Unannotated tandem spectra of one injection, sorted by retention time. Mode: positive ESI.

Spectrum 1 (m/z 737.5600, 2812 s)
Ion m/z = 301.3630,475.4415,550.7695,552.6611,601.7420,639.7849,661.7158,679.8612,681.8596,719.8976
RelativeIntensity = 160,999,410,732,411,170,463,594,172,466

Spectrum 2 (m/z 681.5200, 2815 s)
Ion m/z = 184.1258,185.0879,186.0741,187.0201,424.5030,621.7960,625.5720,635.6418,662.9409,663.7590
RelativeIntensity = 999,463,293,54,13,15,20,13,16,62

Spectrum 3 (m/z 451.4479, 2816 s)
Ion m/z = 109.1276,125.1287,137.1291,139.1672,151.1675,207.2544,395.4485,409.4853,432.6796,434.5225
RelativeIntensity = 213,186,152,139,401,177,999,120,239,334

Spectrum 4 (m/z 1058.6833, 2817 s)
Ion m/z = 323.3733,554.7726,572.6895,627.7847,734.8260,830.8809,837.7874,896.7703,1041.1102,1042.0399
RelativeIntensity = 195,350,999,133,312,102,234,647,280,170

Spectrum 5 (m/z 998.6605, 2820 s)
Ion m/z = 494.6674,512.6580,513.5171,674.7527,836.2565,836.9291,886.0276,887.0898,980.8527,981.8635
RelativeIntensity = 197,999,18,284,90,419,17,32,108,27

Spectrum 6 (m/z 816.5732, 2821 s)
Ion m/z = 184.1091,599.6605,631.7363,634.6304,675.8042,704.7900,780.7382,782.7766,798.7395,799.8860
RelativeIntensity = 123,72,781,64,69,85,119,254,999,112

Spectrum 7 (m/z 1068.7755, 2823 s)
Ion m/z = 95.0857,99.0440,111.0440,125.0598,133.0859,155.0704,227.2003,255.2316,283.2631,309.2794
RelativeIntensity = 26,28,27,12,13,18,915,642,999,14

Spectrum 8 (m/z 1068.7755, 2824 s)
Ion m/z = 255.2896,256.0734,284.3271,415.4839,487.4789,543.6043,587.7105,957.0966,1051.5416,1052.1689
RelativeIntensity = 999,42,76,44,50,47,63,43,256,413

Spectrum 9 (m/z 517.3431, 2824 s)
Ion m/z = 247.3023,384.7254,394.6638,405.4564,419.4394,461.3928,474.8834,475.5026,498.6932,500.3380
RelativeIntensity = 58,37,86,85,105,510,82,999,64,41

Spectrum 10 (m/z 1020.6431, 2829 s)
Ion m/z = 858.8650,859.9146
RelativeIntensity = 999,153

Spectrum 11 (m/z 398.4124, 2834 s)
Ion m/z = 282.3156,284.3315,300.3257,310.3106,324.3619,338.3777,354.3738,356.3884,368.3886,380.3881
RelativeIntensity = 545,81,83,93,184,76,81,184,445,999

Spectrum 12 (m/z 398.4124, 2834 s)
Ion m/z = 217.2632,229.8754,268.2009,270.3283,271.3310,299.3403,328.2640,340.7684,343.1402,367.7959
RelativeIntensity = 426,323,668,489,486,999,986,755,382,565

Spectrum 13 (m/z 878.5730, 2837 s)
Ion m/z = 287.1700,287.9373,565.6847,722.7979,766.8843,819.8635,820.7500,844.9929,860.8593,861.8245
RelativeIntensity = 999,139,104,98,123,210,200,116,803,171

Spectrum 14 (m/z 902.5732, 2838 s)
Ion m/z = 575.8541,648.6766,676.6891,694.7321,717.9794,790.0554,817.8340,844.9111,884.1482,884.9927
RelativeIntensity = 284,157,117,123,421,131,310,122,169,999

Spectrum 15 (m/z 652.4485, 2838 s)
Ion m/z = 95.0856,184.0739,232.1695,267.2686,386.1722,439.2012,495.2654,551.3282,607.3905,634.6067
RelativeIntensity = 25,19,58,26,111,19,739,999,445,29

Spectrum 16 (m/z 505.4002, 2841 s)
Ion m/z = 138.1725,249.3087,255.2831,417.6513,421.7126,449.4995,459.6803,473.6510,488.6726,497.0469
RelativeIntensity = 41,52,163,74,46,999,155,59,120,144

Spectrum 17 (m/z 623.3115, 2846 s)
Ion m/z = 322.1567,323.3293,511.5450,559.6294,563.7374,567.5524,604.1547,604.8982,606.3339,607.4177
RelativeIntensity = 240,18,17,12,13,104,16,64,999,17

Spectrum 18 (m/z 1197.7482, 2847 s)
Ion m/z = 597.4771,603.6478,779.6420,806.6714,1026.9012,1029.1609,1040.0085,1082.0776,1085.8816,1141.2532
RelativeIntensity = 658,999,660,524,514,570,661,814,778,448

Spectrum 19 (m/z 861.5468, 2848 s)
Ion m/z = 497.4077,581.4557,601.8163,676.9297,715.5344,749.8118,801.8623,803.8345,843.9397,845.0048
RelativeIntensity = 160,152,780,439,242,158,122,120,999,245

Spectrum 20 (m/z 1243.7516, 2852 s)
Ion m/z = 537.3373,675.8532,895.5773,930.8776,941.8903,1051.9884,1183.7399,1185.1208,1208.5665,1226.1628
RelativeIntensity = 198,142,192,351,146,127,122,137,129,999

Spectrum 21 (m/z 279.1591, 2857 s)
Ion m/z = 149.0795,166.9753,205.2198,205.9530,222.2143,223.1777
RelativeIntensity = 167,14,999,68,22,15

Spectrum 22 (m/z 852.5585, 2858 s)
Ion m/z = 184.0568,667.7863,722.6852,740.7845,776.9451,792.9016,793.8350,794.9165,818.8264,834.8909
RelativeIntensity = 274,195,110,267,95,234,179,248,143,999

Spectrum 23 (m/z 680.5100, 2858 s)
Ion m/z = 124.9995,184.0730,185.0767,186.0774,264.2685
RelativeIntensity = 58,999,253,134,10

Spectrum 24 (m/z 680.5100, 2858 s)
Ion m/z = 184.0854,185.0507,186.1026,469.5131,624.6362,661.9246,662.7798,663.7716
RelativeIntensity = 999,259,100,12,30,16,23,10

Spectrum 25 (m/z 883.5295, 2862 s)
Ion m/z = 283.1011,283.7617,601.6945,603.5321,621.7126,622.7376,623.7051,624.6580,641.7777,865.8560
RelativeIntensity = 730,60,379,15,35,87,999,17,82,15

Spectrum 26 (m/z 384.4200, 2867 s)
Ion m/z = 111.0881,170.8585,226.2839,255.3226,258.0891,299.3749,336.3450,340.6772,357.1619,357.9177
RelativeIntensity = 29,14,11,16,37,20,22,28,999,165

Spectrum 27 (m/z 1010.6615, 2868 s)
Ion m/z = 309.3788,506.6620,524.5989,668.7657,686.7109,772.2534,830.9113,899.1382,992.8645,993.5341
RelativeIntensity = 62,366,77,135,65,58,153,159,999,71

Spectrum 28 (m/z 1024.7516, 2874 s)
Ion m/z = 99.0442,111.0441,133.0860,155.0705,227.2005,255.2317,283.2633,309.2792
RelativeIntensity = 27,30,18,22,968,644,999,14

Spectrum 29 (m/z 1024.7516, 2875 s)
Ion m/z = 227.2229,255.2365,255.9632,283.3030,283.9368,327.3951,538.7238,543.6917,1007.0752,1007.9574
RelativeIntensity = 429,376,26,999,61,27,30,24,30,213

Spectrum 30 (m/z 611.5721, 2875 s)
Ion m/z = 149.0443,221.0840,222.0849,239.0954,285.0095,286.0101,299.0611,300.0613,355.0693,356.0699
RelativeIntensity = 261,314,183,209,389,295,187,171,736,999

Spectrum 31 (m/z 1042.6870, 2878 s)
Ion m/z = 498.5963,538.6437,556.6781,557.6243,718.1241,718.7709,880.1089,880.8434,951.8916,1024.9379
RelativeIntensity = 31,159,999,28,36,220,54,352,54,55

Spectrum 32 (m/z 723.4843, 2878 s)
Ion m/z = 91.0543,119.0845,124.1115,133.0863,146.9818,184.0732,185.0769,309.2782,540.4739,664.4696
RelativeIntensity = 52,30,47,29,88,999,131,42,563,166

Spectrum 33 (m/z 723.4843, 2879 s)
Ion m/z = 184.0821,364.3775,390.3900,391.4031,538.7178,663.8147,664.6920,704.7917,705.7559,706.7709
RelativeIntensity = 195,197,268,141,80,101,999,162,355,83

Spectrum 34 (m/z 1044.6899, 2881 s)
Ion m/z = 539.6929,556.7241,557.7209,558.7222,719.8424,720.9109,881.9565,882.8723,953.9690,1027.0580
RelativeIntensity = 212,555,888,888,257,448,263,999,246,256

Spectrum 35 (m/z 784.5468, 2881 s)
Ion m/z = 184.0970,208.0968,599.6986,643.7328,697.6381,724.7429,725.7200,726.7096,765.7861,766.7722
RelativeIntensity = 336,34,999,604,44,38,40,126,45,203

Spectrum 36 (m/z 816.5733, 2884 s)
Ion m/z = 184.1396,620.6970,631.7873,651.1260,675.6320,729.7690,780.8206,782.8517,798.7915,799.7968
RelativeIntensity = 208,123,896,38,49,41,124,246,999,143

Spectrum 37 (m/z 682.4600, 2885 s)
Ion m/z = 184.2016,527.7486,619.6569,622.9977,637.6174,642.4993,650.7023,664.8674,665.7015,670.7090
RelativeIntensity = 215,97,141,122,187,115,143,336,999,132

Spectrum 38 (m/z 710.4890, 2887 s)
Ion m/z = 479.2351,495.2652,497.2452,535.2969,551.3291,553.3078,591.3597,609.3696,647.4222,665.4320
RelativeIntensity = 33,37,166,253,27,347,691,282,999,91

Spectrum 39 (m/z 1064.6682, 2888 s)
Ion m/z = 902.9061,903.8896
RelativeIntensity = 999,381

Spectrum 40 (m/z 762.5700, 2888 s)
Ion m/z = 184.1149,575.7021,576.7581,577.6943,603.8070,621.7308,675.6207,703.7400,704.8210,744.7585
RelativeIntensity = 169,145,206,999,46,629,107,37,57,156

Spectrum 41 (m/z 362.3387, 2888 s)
Ion m/z = 95.0856,104.9049,109.1010,110.1071,135.9307,187.9492,218.9795,344.3311,358.1020,362.3407
RelativeIntensity = 101,44,68,39,39,42,42,47,44,999

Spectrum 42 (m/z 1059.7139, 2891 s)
Ion m/z = 628.8372,689.6056,690.6663,704.9145,764.7444,838.7562,876.9568,905.8207,940.9172,1041.9091
RelativeIntensity = 286,429,330,344,999,376,345,300,734,427

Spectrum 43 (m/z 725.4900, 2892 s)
Ion m/z = 361.4302,364.3729,365.4120,583.8285,584.7847,664.9990,665.7231,666.6781,706.8761,707.7156
RelativeIntensity = 346,999,362,111,88,83,496,305,307,316

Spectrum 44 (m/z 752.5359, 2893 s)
Ion m/z = 184.1385,184.9176,364.4275,390.4525,391.3387,611.7670,665.6479,692.7207,693.7174,734.7888
RelativeIntensity = 586,74,162,999,110,290,193,150,160,375

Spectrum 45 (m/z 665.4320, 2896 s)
Ion m/z = 553.5468,591.5811,609.5433,647.6355,648.7195
RelativeIntensity = 25,102,357,999,18

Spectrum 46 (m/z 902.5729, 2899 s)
Ion m/z = 133.0857,184.0744,199.1686,227.2002,228.2038,255.2306,309.2807
RelativeIntensity = 70,46,87,999,215,94,25

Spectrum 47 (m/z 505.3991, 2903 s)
Ion m/z = 393.1174,415.7578,417.3469,447.6681,448.7757,459.7292,469.7415,475.9604,488.7730,497.1241
RelativeIntensity = 481,614,337,465,285,999,873,290,925,276

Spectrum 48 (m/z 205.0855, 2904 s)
Ion m/z = 104.1367,105.1146,135.9653,145.1512,149.1968,149.9480,163.9587,185.1244
RelativeIntensity = 154,137,195,116,999,118,288,50

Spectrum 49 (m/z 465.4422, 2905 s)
Ion m/z = 99.1291,137.1826,155.1949,363.4301,407.4367,409.4774,410.2981,420.4723,433.6832,448.4366
RelativeIntensity = 92,39,215,19,24,999,22,48,100,77

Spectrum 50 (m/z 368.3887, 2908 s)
Ion m/z = 110.1304,128.1711,137.1645,240.7804,280.2965,311.3192,322.4000,326.3481,327.2743,335.2697
RelativeIntensity = 30,38,37,48,73,251,115,999,56,37

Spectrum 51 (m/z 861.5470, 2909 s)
Ion m/z = 601.8061,676.7229,699.7880,749.9003,786.8759,801.3413,802.0078,803.7493,843.9742,844.9735
RelativeIntensity = 559,917,604,197,192,250,297,203,999,193

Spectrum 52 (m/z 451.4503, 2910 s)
Ion m/z = 109.1332,125.0537,129.0993,137.1768,139.1745,151.1700,165.1794,179.2073,432.7196,434.7263
RelativeIntensity = 505,495,426,326,259,999,523,349,484,233

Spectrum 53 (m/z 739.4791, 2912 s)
Ion m/z = 184.1138,377.3090,475.5449,598.5547,599.7885,680.6139,681.7913,695.7249,721.7649,722.7134
RelativeIntensity = 608,435,184,206,999,174,184,234,270,799

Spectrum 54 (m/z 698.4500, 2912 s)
Ion m/z = 184.0730,311.2581,311.2963,314.3445,335.2563,337.2738,362.2469,384.4196,385.4233,494.4887
RelativeIntensity = 304,280,154,155,152,570,290,999,490,157

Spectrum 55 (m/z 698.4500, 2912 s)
Ion m/z = 362.4074,586.6511,603.4077,638.7437,639.7489,640.7392,668.4412,679.9623,680.9344,681.6613
RelativeIntensity = 72,21,49,71,34,18,43,28,121,999

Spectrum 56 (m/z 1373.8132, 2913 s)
Ion m/z = 699.7250,704.7083,788.6962,1035.4814,1036.2161,1126.7340,1288.1960,1329.3923,1355.2139,1356.4722
RelativeIntensity = 180,82,86,999,99,109,100,89,77,219

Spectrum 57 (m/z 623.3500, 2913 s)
Ion m/z = 323.0672,371.0671,399.0993,427.1286,455.1614,511.2227,511.2950,567.2735,567.3513
RelativeIntensity = 12,13,238,17,796,999,38,28,16

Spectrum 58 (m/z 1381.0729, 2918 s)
Ion m/z = 677.0208,677.8112,678.8279,691.8507,704.7614,718.8023,807.9430,887.0446,887.8457,888.7446
RelativeIntensity = 23,682,19,19,999,102,36,70,970,25

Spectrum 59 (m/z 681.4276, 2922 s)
Ion m/z = 184.0730,185.0767,481.2128,513.2394,535.2963,537.2751,569.3016,591.3586,593.3383,647.4213
RelativeIntensity = 381,174,183,999,207,357,591,220,154,160

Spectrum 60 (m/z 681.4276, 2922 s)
Ion m/z = 184.1556,186.1089,569.4835,591.5795,625.5391,626.2293,647.6440
RelativeIntensity = 22,11,149,29,999,56,119

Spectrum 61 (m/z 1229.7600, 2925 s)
Ion m/z = 939.1552,969.3079,1075.3737,1076.3438,1092.8822,1117.1364,1143.3177,1208.0646,1212.3904,1224.8954
RelativeIntensity = 330,247,424,342,203,999,363,526,271,187

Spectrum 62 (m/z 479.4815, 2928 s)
Ion m/z = 109.1078,124.1625,137.1491,139.1853,140.1579,151.1571,165.2040,193.2496,207.1742,436.6703
RelativeIntensity = 719,148,450,430,142,999,586,806,318,190

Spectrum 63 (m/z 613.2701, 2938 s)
Ion m/z = 239.2829,340.1124,356.1844,357.2376,358.2235,557.6028,594.3217,595.0738,596.3331,596.9563
RelativeIntensity = 331,214,19,27,28,25,16,69,999,30

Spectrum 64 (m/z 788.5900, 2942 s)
Ion m/z = 184.1164,601.7408,602.7207,603.7148,647.7546,728.7836,730.7457,770.2002,770.8285,771.8152
RelativeIntensity = 281,113,169,999,26,18,140,17,82,20

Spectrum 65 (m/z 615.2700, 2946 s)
Ion m/z = 239.2416,339.8914,341.2540,342.1182,515.5813,516.6201,558.3627,596.9691,598.2966,599.0319
RelativeIntensity = 149,22,30,111,18,17,22,112,999,26

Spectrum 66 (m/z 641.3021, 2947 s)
Ion m/z = 516.7665,517.7006,542.7114,584.6759,585.6030,595.7842,596.6652,622.7872,623.7222,624.7382
RelativeIntensity = 128,84,116,135,999,108,655,327,573,129

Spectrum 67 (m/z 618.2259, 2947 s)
Ion m/z = 109.1015,135.8717,192.0499,385.3823,416.9852,452.6707,505.3628,506.9339,534.6652,618.2261
RelativeIntensity = 78,41,41,85,41,41,48,40,43,999

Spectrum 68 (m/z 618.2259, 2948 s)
Ion m/z = 505.4936,506.5275,557.5932,559.7574,561.6070,562.4576,581.7195,599.6885,600.6788,601.5510
RelativeIntensity = 125,119,95,83,172,140,116,999,684,122

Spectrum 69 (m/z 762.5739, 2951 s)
Ion m/z = 184.1305,185.0064,390.4398,575.7064,576.6770,577.7269,621.7560,663.6207,704.6792,744.7401
RelativeIntensity = 234,31,25,125,185,999,136,27,248,111

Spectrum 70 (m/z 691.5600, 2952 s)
Ion m/z = 184.1487,185.1432,186.1209,186.8459,633.7457,635.7239,672.7905,673.7975,674.7464
RelativeIntensity = 999,375,120,11,11,19,57,170,14

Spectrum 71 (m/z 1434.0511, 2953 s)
Ion m/z = 704.7722,705.7369,718.7809,730.7358,731.7488,744.7903,854.8956,887.9706,913.8909,1375.4429
RelativeIntensity = 908,36,124,999,30,133,11,49,61,52

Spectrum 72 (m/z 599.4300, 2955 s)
Ion m/z = 267.2678,268.2709,296.3326,313.2967,482.4577,487.2975,543.3574,580.5634,581.5715,599.4260
RelativeIntensity = 999,253,92,63,140,72,202,135,113,211

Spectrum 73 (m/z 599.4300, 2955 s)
Ion m/z = 482.8030,487.5196,496.7087,524.8550,541.5549,542.6022,543.5920,564.8513,580.7638,581.7457
RelativeIntensity = 144,88,94,137,138,242,544,79,999,771

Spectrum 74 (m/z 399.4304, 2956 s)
Ion m/z = 127.1367,129.0873,161.1731,299.2920,300.3710,355.6584,366.6963,368.7650,372.2354,382.4559
RelativeIntensity = 56,93,49,999,67,384,88,75,73,158

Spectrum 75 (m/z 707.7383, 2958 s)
Ion m/z = 104.1073,124.9996,184.0733,185.0771,186.0779,187.0812,354.3726,355.3770,523.2006,652.4259
RelativeIntensity = 15,22,999,136,132,34,50,49,10,16

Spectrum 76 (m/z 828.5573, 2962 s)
Ion m/z = 184.1345,476.5634,574.3019,643.8121,687.8151,768.7968,792.8829,794.9199,810.7795,811.7965
RelativeIntensity = 275,105,70,95,93,152,55,152,999,86

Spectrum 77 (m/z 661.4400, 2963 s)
Ion m/z = 399.1716,493.2501,549.3123,605.3752,661.4376
RelativeIntensity = 37,129,515,999,920

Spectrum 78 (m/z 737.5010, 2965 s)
Ion m/z = 184.1226,196.2533,552.6604,556.8652,661.6177,677.7853,679.6460,681.3174,718.8644,719.8015
RelativeIntensity = 364,168,72,85,999,141,402,104,129,242

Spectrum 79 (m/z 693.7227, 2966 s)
Ion m/z = 184.0732,185.0769,186.0775,340.3556,341.3607,354.3726,355.3764,481.2128,537.2756,593.3381
RelativeIntensity = 842,227,109,94,75,350,355,299,999,455

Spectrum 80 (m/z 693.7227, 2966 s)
Ion m/z = 184.1889,356.3165,570.6994,593.5066,631.8159,636.7870,638.5895,649.5926,650.5527,676.8747
RelativeIntensity = 44,66,58,64,23,17,24,999,24,43

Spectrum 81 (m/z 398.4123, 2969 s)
Ion m/z = 97.1012,352.3928,354.3729,368.3874,370.4041,380.3882
RelativeIntensity = 23,34,66,33,999,380

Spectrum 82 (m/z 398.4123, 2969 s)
Ion m/z = 184.1791,274.3382,299.3146,300.3559,338.3817,342.2438,343.3376,362.6775,371.6765,381.4104
RelativeIntensity = 89,74,92,133,77,118,114,146,999,822

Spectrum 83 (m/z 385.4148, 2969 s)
Ion m/z = 97.0650,103.0748,109.0647,212.2369,213.2404,254.7924,284.3481,340.3566,355.3756,367.3395
RelativeIntensity = 270,299,351,999,491,212,217,538,476,284

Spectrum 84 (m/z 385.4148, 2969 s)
Ion m/z = 203.2556,241.2942,259.3210,296.8532,297.6757,341.2575,366.7114,367.4249,368.4050,376.8931
RelativeIntensity = 60,93,82,65,56,253,299,999,53,67

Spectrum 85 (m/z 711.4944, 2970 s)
Ion m/z = 109.1009,134.9810,146.9812,184.0730,185.0769,340.3199,363.1707,528.4741,580.6387,652.4686
RelativeIntensity = 42,57,140,502,151,130,52,999,72,414

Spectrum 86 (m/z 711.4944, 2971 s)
Ion m/z = 598.8170,651.7228,652.6730,653.7950,655.5607,665.6654,666.7102,692.7869,693.7706,694.6166
RelativeIntensity = 113,53,999,74,126,74,63,102,205,122

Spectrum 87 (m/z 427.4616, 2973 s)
Ion m/z = 129.1405,217.2355,269.2862,297.3359,315.3552,342.6648,357.1132,369.3902,371.3919,372.0173
RelativeIntensity = 56,112,510,258,999,50,44,52,127,66

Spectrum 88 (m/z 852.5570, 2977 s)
Ion m/z = 184.1829,306.1838,570.7035,669.8248,737.9174,765.7000,793.8417,794.8651,818.9851,834.8125
RelativeIntensity = 522,107,75,89,89,95,210,136,78,999

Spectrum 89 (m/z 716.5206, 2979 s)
Ion m/z = 184.1200,184.8347,353.3947,575.7000,628.7527,656.6421,657.7316,697.8240,698.8671,699.7938
RelativeIntensity = 999,59,108,69,33,101,39,38,69,32

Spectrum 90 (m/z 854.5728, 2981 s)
Ion m/z = 184.0950,186.1695,669.8521,742.8293,767.6517,809.8285,821.0406,824.6409,836.8379,837.9044
RelativeIntensity = 237,58,121,82,86,67,227,76,999,125

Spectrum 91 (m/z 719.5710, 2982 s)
Ion m/z = 184.0945,577.7333,578.7382,660.6696,661.8367,700.9169,701.7946,702.7571
RelativeIntensity = 999,13,11,26,11,17,269,12

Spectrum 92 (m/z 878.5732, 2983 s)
Ion m/z = 302.1706,609.8900,618.7414,766.9376,819.0635,819.8646,821.0272,843.9980,860.9659,861.9240
RelativeIntensity = 218,263,259,312,351,326,297,259,999,260

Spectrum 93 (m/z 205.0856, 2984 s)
Ion m/z = 83.0369,96.0840,111.1524,121.1527,149.1342,159.1427,162.1716,163.2025,176.1652,188.1792
RelativeIntensity = 28,154,64,273,999,86,162,319,212,458

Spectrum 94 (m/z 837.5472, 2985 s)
Ion m/z = 184.0729,185.0769,227.2014,228.2036,340.3517,364.9170,588.1352,611.9615,719.6210,752.5340
RelativeIntensity = 999,75,130,101,69,70,74,60,79,78

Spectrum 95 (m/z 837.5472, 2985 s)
Ion m/z = 184.2085,524.8475,577.8119,624.8865,631.7993,652.6987,725.8508,752.7898,778.9750,819.9347
RelativeIntensity = 210,113,480,123,128,471,266,999,204,513

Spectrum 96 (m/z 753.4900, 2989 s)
Ion m/z = 146.9816,184.0732,389.3047,390.3090,547.4722,548.4741,569.4529,570.4568,693.4455,694.4487
RelativeIntensity = 999,329,157,194,153,251,480,811,280,507

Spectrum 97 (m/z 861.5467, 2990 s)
Ion m/z = 109.1010,184.0731,203.0531,265.0070,283.0187,284.0221,285.0231,577.5154,578.5201,579.5241
RelativeIntensity = 27,375,30,28,999,290,219,42,53,246

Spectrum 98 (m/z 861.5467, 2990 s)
Ion m/z = 283.1812,284.1479,285.2430,577.9695,579.8101,600.7396,601.6998,730.7853,803.9556,843.9950
RelativeIntensity = 164,92,86,35,124,43,237,999,28,67

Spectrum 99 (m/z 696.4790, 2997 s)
Ion m/z = 184.0729,527.2555,528.2579,536.2994,537.3066,583.3182,584.3203,592.3633,640.3835,648.4237
RelativeIntensity = 122,352,999,226,128,197,808,257,202,215

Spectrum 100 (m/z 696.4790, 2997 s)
Ion m/z = 583.4989,584.4985,639.5829,640.5695,648.6476,679.5932,680.2365
RelativeIntensity = 27,59,176,491,34,999,44

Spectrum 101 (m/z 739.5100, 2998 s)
Ion m/z = 265.3160,401.4629,419.3962,457.5181,475.4764,598.9928,603.8199,679.7876,680.7433,721.7737
RelativeIntensity = 652,213,271,182,380,153,999,470,704,258

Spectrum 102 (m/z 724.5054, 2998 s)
Ion m/z = 439.2033,455.1978,493.2501,495.2655,511.2605,549.3120,551.3283,567.3230,605.3754,623.3850
RelativeIntensity = 224,110,94,304,999,77,104,734,61,215

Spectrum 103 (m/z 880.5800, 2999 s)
Ion m/z = 310.3843,556.7136,731.1510,768.8876,802.8572,820.8518,822.9358,863.0319,863.8315,871.8706
RelativeIntensity = 335,999,173,463,187,508,222,871,180,293

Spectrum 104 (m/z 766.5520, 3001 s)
Ion m/z = 184.1722,185.0936,377.4601,623.6310,625.7812,629.8528,679.6353,747.9011,748.8248,749.7882
RelativeIntensity = 424,76,115,170,547,63,999,102,325,643

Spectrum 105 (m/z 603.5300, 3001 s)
Ion m/z = 311.3849,316.2503,491.8255,547.5623,566.7883,567.7845,571.7124,585.0101,585.7874,586.7238
RelativeIntensity = 169,206,91,324,83,84,108,184,954,999

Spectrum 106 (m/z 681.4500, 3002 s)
Ion m/z = 440.2058,441.2093,456.2026,457.2037,494.2527,495.2578,497.2707,512.2634,513.2659,569.3315
RelativeIntensity = 421,434,248,207,220,351,248,760,999,253

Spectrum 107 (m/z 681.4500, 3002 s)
Ion m/z = 553.5485,567.6534,568.5678,569.5640,608.6934,609.6537,623.7427,624.7010,625.6137,626.2924
RelativeIntensity = 14,13,80,124,18,46,41,385,999,55

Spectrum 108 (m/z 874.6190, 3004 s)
Ion m/z = 195.0860,196.2254,522.8174,540.7965,614.6385,689.8557,761.8652,816.9833,856.1052,856.9623
RelativeIntensity = 476,999,51,69,44,528,57,51,47,254

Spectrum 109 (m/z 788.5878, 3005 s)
Ion m/z = 184.1401,185.1046,601.7482,602.7980,603.7300,604.8028,647.8209,730.7440,770.8496,771.8086
RelativeIntensity = 244,32,122,140,999,29,35,247,112,19

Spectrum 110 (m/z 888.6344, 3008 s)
Ion m/z = 195.0962,210.2313,629.8717,695.7537,777.8866,831.7723,856.0135,858.0305,871.0553,871.9722
RelativeIntensity = 373,999,198,85,99,142,70,122,78,220

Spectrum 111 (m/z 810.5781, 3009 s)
Ion m/z = 184.1344,306.3333,505.5417,625.6923,647.6504,669.6991,695.7063,752.8248,792.7708,793.8015
RelativeIntensity = 181,83,174,999,68,506,120,35,285,63

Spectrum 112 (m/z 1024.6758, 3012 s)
Ion m/z = 502.8318,520.6749,538.7070,682.8384,700.8637,844.9569,862.8383,912.0809,1006.9149,1008.0219
RelativeIntensity = 21,286,92,47,22,105,129,13,999,21

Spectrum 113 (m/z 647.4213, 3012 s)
Ion m/z = 479.2347,535.2968,591.3595,647.4219
RelativeIntensity = 65,515,999,888

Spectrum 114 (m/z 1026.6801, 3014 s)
Ion m/z = 520.7026,521.7666,522.7345,540.8417,701.7406,847.0050,864.9371,1008.3729,1009.0582,1010.1700
RelativeIntensity = 112,208,136,47,43,72,154,50,999,48

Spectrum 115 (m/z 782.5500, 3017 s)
Ion m/z = 184.1287,185.1458,641.7617,647.5883,670.8470,695.6134,723.7806,724.8917,763.9205,764.8142
RelativeIntensity = 999,160,378,230,60,433,51,51,58,231

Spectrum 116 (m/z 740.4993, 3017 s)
Ion m/z = 622.5429,647.6534,648.6495,649.2517,678.6927,695.8972,696.6581,697.3173,723.7809,724.5922
RelativeIntensity = 20,37,331,16,34,208,999,68,20,13

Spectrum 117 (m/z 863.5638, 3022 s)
Ion m/z = 520.7439,521.6887,538.7281,539.8265,603.7850,731.9652,732.8326,805.9061,831.9498,845.8236
RelativeIntensity = 151,350,46,109,145,95,215,63,75,999

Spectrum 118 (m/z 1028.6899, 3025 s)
Ion m/z = 522.7684,523.7204,577.6802,848.9769,866.7888,915.9891,917.0151,970.7670,1010.8790,1011.8503
RelativeIntensity = 159,76,68,95,98,111,78,76,999,134

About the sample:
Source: Homo sapiens
Instrument: LTQ Orbitrap Velos
Preparation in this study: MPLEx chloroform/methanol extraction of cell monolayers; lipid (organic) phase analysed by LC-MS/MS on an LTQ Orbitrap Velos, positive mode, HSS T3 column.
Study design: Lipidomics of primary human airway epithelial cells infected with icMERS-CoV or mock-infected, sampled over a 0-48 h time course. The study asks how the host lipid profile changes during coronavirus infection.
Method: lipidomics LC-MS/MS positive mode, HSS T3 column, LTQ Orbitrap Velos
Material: primary human airway epithelial cells
Time: 48 h
Treatment: icMERS-CoV infection
Study: Primary human airway epithelial cells lipidome response to an icMERS coronavirus MHAE003
Accession: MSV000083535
